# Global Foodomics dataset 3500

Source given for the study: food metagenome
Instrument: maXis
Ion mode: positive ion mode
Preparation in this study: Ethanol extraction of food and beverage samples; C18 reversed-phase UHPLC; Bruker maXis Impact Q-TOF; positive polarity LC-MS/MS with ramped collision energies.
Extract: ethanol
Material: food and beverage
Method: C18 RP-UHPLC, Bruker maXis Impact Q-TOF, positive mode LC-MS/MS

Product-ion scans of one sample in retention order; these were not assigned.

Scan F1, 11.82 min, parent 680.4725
439.198 (16)
440.196 (4)
495.260 (87)
496.264 (27)
497.267 (5)
551.323 (98)
552.326 (38)
553.328 (6)
607.384 (100)
608.387 (43)
609.390 (8)
663.445 (67)
664.449 (31)
665.452 (8)

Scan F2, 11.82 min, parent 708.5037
439.199 (10)
495.261 (59)
496.264 (20)
497.260 (4)
551.323 (88)
552.324 (32)
553.327 (5)
607.385 (100)
608.388 (42)
609.393 (9)
663.446 (91)
664.449 (44)
665.453 (10)
708.501 (4)

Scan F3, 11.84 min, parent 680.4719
383.133 (3)
439.201 (20)
440.199 (4)
495.260 (99)
496.264 (30)
497.264 (7)
551.323 (100)
552.326 (37)
553.327 (8)
607.385 (92)
608.387 (38)
609.391 (8)
663.445 (56)
664.449 (28)
665.452 (6)
677.506 (11)
678.519 (6)

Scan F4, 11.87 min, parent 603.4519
155.142 (8)
299.217 (20)
300.218 (6)
321.195 (9)
409.327 (14)
431.309 (4)
493.420 (14)
494.421 (4)
515.399 (6)
590.503 (4)
600.526 (5)
601.518 (6)
603.453 (100)

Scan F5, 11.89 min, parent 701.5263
95.087 (3)
293.204 (3)
319.220 (8)
321.237 (3)
344.292 (61)
345.299 (8)
346.297 (4)
383.311 (4)
445.285 (3)
563.461 (5)
575.492 (3)
576.500 (3)
613.472 (4)
614.487 (3)
615.491 (4)
616.494 (4)
698.436 (5)
698.536 (9)
699.470 (4)
699.546 (25)
701.524 (100)

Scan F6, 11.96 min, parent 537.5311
270.276 (3)
281.291 (9)
282.276 (100)
283.278 (15)
284.291 (9)
299.302 (21)
300.287 (29)
301.290 (5)
537.530 (3)

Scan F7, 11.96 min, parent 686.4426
90.978 (3)
186.116 (3)
496.327 (3)
525.332 (3)
615.488 (100)
616.494 (55)
617.500 (14)
683.428 (3)
683.534 (6)
684.534 (4)
686.440 (36)

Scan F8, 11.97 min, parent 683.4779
90.975 (6)
283.261 (3)
615.491 (100)
616.493 (37)
617.493 (6)
680.543 (5)

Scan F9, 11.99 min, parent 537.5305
270.276 (3)
281.293 (13)
282.276 (100)
283.279 (17)
284.290 (6)
299.301 (14)
300.286 (18)
301.289 (4)
537.533 (3)

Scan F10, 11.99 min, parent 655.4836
303.224 (2)
353.265 (9)
354.269 (2)
375.246 (3)
379.280 (8)
380.284 (2)
401.255 (4)
402.268 (3)
573.481 (13)
574.485 (7)
589.486 (2)
595.465 (4)
596.465 (5)
652.526 (4)
653.512 (3)
655.484 (100)

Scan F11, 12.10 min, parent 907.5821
283.260 (14)
311.291 (12)
393.202 (3)
907.585 (100)

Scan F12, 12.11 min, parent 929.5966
283.260 (10)
284.265 (4)
311.296 (9)
929.599 (100)

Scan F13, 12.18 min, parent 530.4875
85.102 (3)
109.099 (3)
121.099 (2)
131.081 (2)
173.131 (2)
212.233 (3)
221.191 (2)
226.252 (2)
250.250 (17)
251.250 (2)
252.265 (8)
257.227 (2)
268.262 (26)
269.260 (6)
292.262 (14)
293.263 (3)
306.274 (3)
362.342 (3)
416.394 (2)
458.465 (2)
512.485 (4)
513.485 (13)
514.490 (3)
530.488 (100)

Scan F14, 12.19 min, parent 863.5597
283.262 (6)
311.294 (14)
312.298 (2)
533.260 (2)
592.265 (2)
593.274 (4)
863.564 (100)

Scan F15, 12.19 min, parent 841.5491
283.259 (12)
311.292 (9)
312.296 (2)
664.615 (2)
841.550 (100)

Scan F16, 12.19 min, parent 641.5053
277.250 (11)
295.257 (8)
478.478 (6)
560.524 (5)
620.549 (12)
638.523 (5)
641.506 (100)

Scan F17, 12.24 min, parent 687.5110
125.018 (4)
239.090 (5)
333.238 (9)
359.030 (5)
360.025 (5)
361.026 (3)
585.387 (3)
585.481 (81)
586.482 (36)
587.482 (6)
684.550 (4)
685.432 (8)
685.565 (8)
687.513 (100)

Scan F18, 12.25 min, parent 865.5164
283.261 (3)
533.252 (28)
534.255 (17)
592.261 (29)
593.270 (63)
594.274 (25)
595.278 (3)
863.562 (38)
865.520 (100)

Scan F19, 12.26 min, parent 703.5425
293.208 (9)
294.211 (3)
321.236 (10)
322.237 (3)
383.312 (8)
405.288 (2)
411.340 (2)
419.275 (3)
575.493 (2)
587.466 (2)
615.486 (4)
617.505 (3)
699.563 (2)
700.555 (11)
701.539 (7)
703.544 (100)

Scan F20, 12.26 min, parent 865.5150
311.297 (5)
533.254 (40)
534.257 (15)
592.267 (35)
593.184 (5)
593.270 (91)
594.272 (33)
595.276 (11)
863.564 (92)
863.805 (4)
865.520 (100)

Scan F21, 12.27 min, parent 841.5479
283.258 (12)
284.263 (6)
311.292 (13)
841.549 (100)

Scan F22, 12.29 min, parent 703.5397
293.205 (3)
321.238 (11)
322.238 (3)
323.253 (2)
383.315 (5)
419.271 (3)
447.302 (5)
449.303 (2)
598.528 (4)
599.532 (3)
615.494 (7)
700.561 (6)
701.563 (10)
703.543 (100)

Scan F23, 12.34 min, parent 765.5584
125.016 (5)
164.006 (2)
341.251 (3)
387.286 (6)
401.263 (3)
403.271 (3)
663.413 (2)
663.528 (63)
664.531 (38)
665.528 (7)
763.526 (2)
763.584 (3)
765.559 (100)

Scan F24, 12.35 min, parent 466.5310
214.252 (4)
464.474 (10)
466.531 (100)

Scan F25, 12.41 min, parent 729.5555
319.219 (5)
321.234 (8)
409.332 (8)
445.284 (6)
447.302 (8)
449.312 (6)
725.801 (6)
726.529 (6)
727.443 (6)
727.556 (11)
727.962 (8)
729.559 (100)

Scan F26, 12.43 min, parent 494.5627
491.286 (3)
494.562 (100)

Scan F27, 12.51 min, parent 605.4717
123.118 (3)
299.219 (4)
327.252 (9)
349.229 (3)
355.282 (6)
356.283 (3)
377.261 (4)
383.316 (5)
495.434 (15)
496.441 (4)
517.419 (5)
602.543 (7)
605.470 (100)

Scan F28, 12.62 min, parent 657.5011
265.251 (4)
353.266 (4)
375.245 (4)
381.296 (7)
575.502 (8)
576.508 (7)
597.483 (7)
598.482 (7)
654.525 (4)
657.500 (100)

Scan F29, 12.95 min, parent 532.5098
250.255 (6)
251.255 (4)
268.266 (10)
278.289 (4)
282.281 (5)
292.262 (11)
296.292 (9)
320.294 (9)
514.512 (5)
515.501 (12)
532.510 (100)

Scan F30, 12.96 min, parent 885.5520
547.235 (69)
548.234 (26)
549.237 (5)
579.257 (5)
580.262 (4)
606.250 (25)
607.255 (100)
608.257 (43)
609.268 (6)
857.563 (6)
885.555 (74)

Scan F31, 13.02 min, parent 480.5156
228.232 (5)
256.260 (7)
480.516 (100)

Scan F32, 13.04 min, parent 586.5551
306.314 (12)
324.324 (34)
348.325 (14)
568.547 (10)
569.548 (15)
584.540 (14)
586.557 (100)

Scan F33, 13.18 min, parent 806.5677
86.096 (6)
95.088 (3)
146.981 (81)
164.991 (6)
207.998 (25)
265.257 (3)
465.241 (3)
467.253 (5)
599.494 (4)
601.519 (29)
602.522 (14)
603.527 (4)
621.492 (4)
622.489 (4)
623.500 (66)
624.502 (37)
625.503 (9)
717.448 (10)
718.451 (5)
745.474 (3)
747.495 (74)
748.499 (30)
749.501 (10)
804.483 (4)
804.553 (6)
806.569 (100)
